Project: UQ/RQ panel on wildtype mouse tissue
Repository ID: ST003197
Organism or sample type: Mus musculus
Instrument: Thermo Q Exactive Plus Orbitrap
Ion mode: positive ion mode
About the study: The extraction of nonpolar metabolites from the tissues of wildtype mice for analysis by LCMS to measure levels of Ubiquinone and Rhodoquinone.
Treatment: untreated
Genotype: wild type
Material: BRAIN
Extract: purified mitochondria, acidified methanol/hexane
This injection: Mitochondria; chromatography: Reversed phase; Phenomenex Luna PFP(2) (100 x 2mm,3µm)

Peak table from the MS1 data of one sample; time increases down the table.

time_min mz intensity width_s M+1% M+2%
4.66 890.748 3.8e4 3 - -
4.66 902.731 3.4e4 4 - -
4.66 884.726 3.4e4 6 - -
4.66 886.713 3.3e4 3 - -
4.67 778.696 1.1e5 4 - -
4.67 839.725 8.9e4 5 - -
4.67 746.554 8.4e4 7 - -
4.67 629.568 7.5e4 3 - -
4.67 964.771 5.7e4 5 - -
4.67 878.687 3.6e4 4 - -
4.68 618.562 1.4e5 5 44 -
4.68 804.677 8.2e4 2 - -
4.68 644.586 6.5e4 6 - -
4.68 672.519 5.4e4 12 - -
4.69 872.719 1.1e5 3 - -
4.69 676.611 9.1e4 5 51 -
4.70 766.536 1.1e5 5 56 -
4.71 775.559 1.3e5 6 - -
4.71 704.400 1.1e5 2 - -
4.71 920.732 9.1e4 11 - -
4.71 708.252 8.1e4 3 - -
4.71 606.581 7.2e4 7 - -
4.71 766.379 6.7e4 2 - -
4.71 647.429 6.5e4 3 - -
4.71 980.792 6.1e4 6 - -
4.71 702.620 5.4e4 4 - -
4.71 749.538 5.3e4 5 - -
4.72 663.821 1.2e5 4 107 -
4.72 681.725 1.2e5 4 - -
4.72 806.404 1.1e5 3 - -
4.72 706.497 1.0e5 5 60 -
4.72 633.415 8.1e4 5 - -
4.72 778.570 7.0e4 5 - -
4.72 708.768 6.8e4 5 - -
4.72 649.434 6.6e4 7 - -
4.72 845.647 6.5e4 9 - -
4.72 841.524 5.4e4 4 - -
4.72 754.567 4.9e4 7 - -
4.72 728.569 4.8e4 5 - -
4.73 721.504 1.4e5 5 - -
4.73 663.088 1.3e5 3 62 -
4.73 774.564 1.2e5 6 - -
4.73 681.287 9.3e4 5 - -
4.73 633.635 9.0e4 7 - -
4.73 846.667 8.1e4 6 - -
4.73 797.378 8.0e4 4 68 61
4.73 809.667 7.5e4 4 - -
4.73 780.669 6.9e4 2 - -
4.73 662.951 6.6e4 4 - -
4.73 802.675 6.4e4 4 - -
4.73 616.463 5.3e4 13 - -
4.73 796.378 5.2e4 3 - -
4.73 606.383 3.7e4 4 - -
4.74 892.690 1.4e5 7 - -
4.74 783.561 5.0e4 5 - -
4.74 854.706 4.0e4 4 - -
4.75 842.710 1.3e5 8 - -
4.75 819.585 1.0e5 3 - -
4.75 934.736 9.7e4 5 57 -
4.75 747.565 7.4e4 7 - -
4.75 863.626 7.1e4 4 - -
4.75 780.554 3.2e4 4 - -
4.76 647.463 8.0e4 2 - -
4.76 638.618 4.9e4 4 - -
4.76 880.615 3.7e4 3 - -
4.76 743.628 3.7e4 4 - -
4.76 651.640 3.2e4 4 - -
4.77 926.759 9.5e4 5 - -
4.77 936.770 8.3e4 3 - -
4.77 600.558 6.9e4 4 60 -
4.77 894.741 5.3e4 12 - -
4.77 636.597 5.3e4 4 - -
4.77 760.209 4.4e4 3 58 -
4.77 897.747 4.2e4 8 - -
4.78 724.509 1.4e5 4 52 -
4.78 756.643 1.1e5 4 - -
4.78 952.790 1.1e5 4 71 -
4.78 658.601 8.7e4 6 46 21
4.78 957.736 7.8e4 4 67 -
4.78 696.472 7.0e4 2 - -
4.78 624.606 6.4e4 7 43 -
4.78 722.660 5.7e4 13 - -
4.78 931.731 5.6e4 4 - -
4.78 692.644 4.9e4 5 - -
4.78 983.762 4.9e4 4 75 -
4.78 979.800 4.9e4 4 - -
4.78 659.602 4.6e4 6 41 -
4.78 637.614 4.3e4 4 - -
4.78 613.470 3.8e4 4 - -
4.78 945.739 3.5e4 12 - -
4.79 784.679 1.1e5 6 60 -
4.79 892.746 8.8e4 3 - -
4.79 865.698 8.6e4 5 - -
4.79 843.719 7.9e4 4 - -
4.79 728.557 6.5e4 11 72 -
4.79 802.680 5.7e4 10 - -
4.79 694.637 5.4e4 6 - -
4.79 946.762 5.4e4 5 - -
4.79 839.716 5.3e4 7 - -
4.79 857.756 5.1e4 2 - -
4.79 716.639 5.0e4 4 68 -
4.79 768.539 4.9e4 23 - -
4.79 841.707 4.9e4 9 - -
4.79 614.483 4.7e4 10 - -
4.79 929.755 4.3e4 7 - -
4.79 943.731 3.8e4 6 - -
4.79 779.556 3.2e4 3 - -
4.79 765.528 3.2e4 11 - -
4.80 790.690 9.9e4 4 58 98
4.80 747.571 7.2e4 15 - -
4.80 684.582 6.4e4 6 - -
4.80 631.609 6.2e4 7 - -
4.80 928.760 4.4e4 2 - -
4.80 819.573 4.3e4 2 - -
4.80 916.747 4.3e4 9 - -
4.80 625.480 4.0e4 5 - -
4.80 689.517 3.5e4 8 - -
4.80 918.756 3.4e4 4 - -
4.80 917.712 3.3e4 5 - -
4.80 923.771 3.2e4 4 - -
4.80 774.687 3.2e4 3 - -
4.81 748.682 8.1e4 8 60 45
4.81 915.728 5.4e4 13 - -
4.81 874.739 4.6e4 4 - -
4.81 883.710 3.2e4 5 - -
4.81 969.753 3.2e4 4 - -
4.82 678.480 1.0e5 300 - -
4.82 941.737 7.2e4 5 73 -
4.82 766.679 3.8e4 6 - -
4.82 840.712 3.8e4 9 - -
4.82 770.648 3.7e4 4 - -
4.83 936.791 9.9e4 4 62 -
4.83 677.469 9.8e4 3 - -
4.83 878.714 6.5e4 9 - -
4.83 694.496 6.5e4 4 - -
4.83 884.736 4.9e4 10 - -
4.83 857.742 4.1e4 6 - -
4.83 705.514 3.6e4 6 - -
4.83 963.825 3.4e4 4 - -
4.84 962.799 7.2e4 7 - -
4.84 698.599 7.0e4 9 - -
4.84 856.726 6.4e4 14 - -
4.84 844.695 5.9e4 5 - -
4.84 928.752 5.8e4 3 - -
4.84 703.545 5.4e4 9 - -
4.84 700.554 5.2e4 3 - -
4.84 902.739 5.0e4 6 61 -
4.84 889.663 4.8e4 6 - -
4.84 869.718 4.7e4 18 - -
4.84 732.541 4.6e4 6 - -
4.84 911.752 4.4e4 9 - -
4.84 967.778 4.1e4 5 77 -
4.84 778.715 3.6e4 6 65 -
4.84 806.710 3.5e4 5 62 -
4.85 686.414 7.6e4 4 - -
4.85 672.628 6.2e4 4 - -
4.85 817.474 5.9e4 2 - -
4.85 781.590 4.7e4 2 - -
4.85 902.728 4.6e4 8 - -
4.85 912.733 4.6e4 4 - -
4.85 673.632 4.5e4 6 - -
4.85 944.744 4.1e4 10 - -
4.85 914.751 3.9e4 6 - -
4.85 724.625 3.5e4 5 69 -
4.86 801.652 8.8e4 4 - -
4.86 628.498 7.8e4 48 33 -
4.86 627.489 6.5e4 3 - -
4.86 743.589 5.6e4 4 - -
4.86 896.741 4.9e4 9 - -
4.86 717.551 4.5e4 14 - -
4.86 653.508 4.0e4 4 49 -
4.86 708.657 4.0e4 4 - -
4.86 930.762 3.8e4 5 68 -
4.86 804.581 3.2e4 15 - -
4.87 704.644 1.3e5 4 53 -
4.87 738.637 1.3e5 3 50 38
4.87 842.684 1.2e5 5 65 -
4.87 858.689 6.6e4 17 59 -
4.87 614.552 5.2e4 3 - -
4.87 680.609 3.9e4 8 - -
4.87 948.788 3.7e4 10 - -
4.87 659.482 3.4e4 4 - -
4.88 769.586 1.3e5 4 62 -
4.88 766.521 5.4e4 4 - -
4.88 847.624 4.6e4 6 - -
4.88 660.493 4.0e4 246 - -
4.88 976.763 4.0e4 9 - -
4.88 730.664 3.9e4 3 - -
4.88 953.748 3.5e4 14 - -
4.88 909.750 3.4e4 4 - -
4.90 838.561 3.9e4 5 55 -
4.91 712.613 7.4e4 9 - -
4.91 663.369 6.8e4 4 - -
4.91 919.696 6.1e4 4 - -
4.91 713.621 5.5e4 7 - -
4.91 920.719 4.5e4 6 - -
4.91 606.585 3.9e4 8 - -
4.92 866.636 7.8e4 7 - -
4.92 865.635 7.4e4 3 - -
4.92 785.688 4.9e4 5 - -
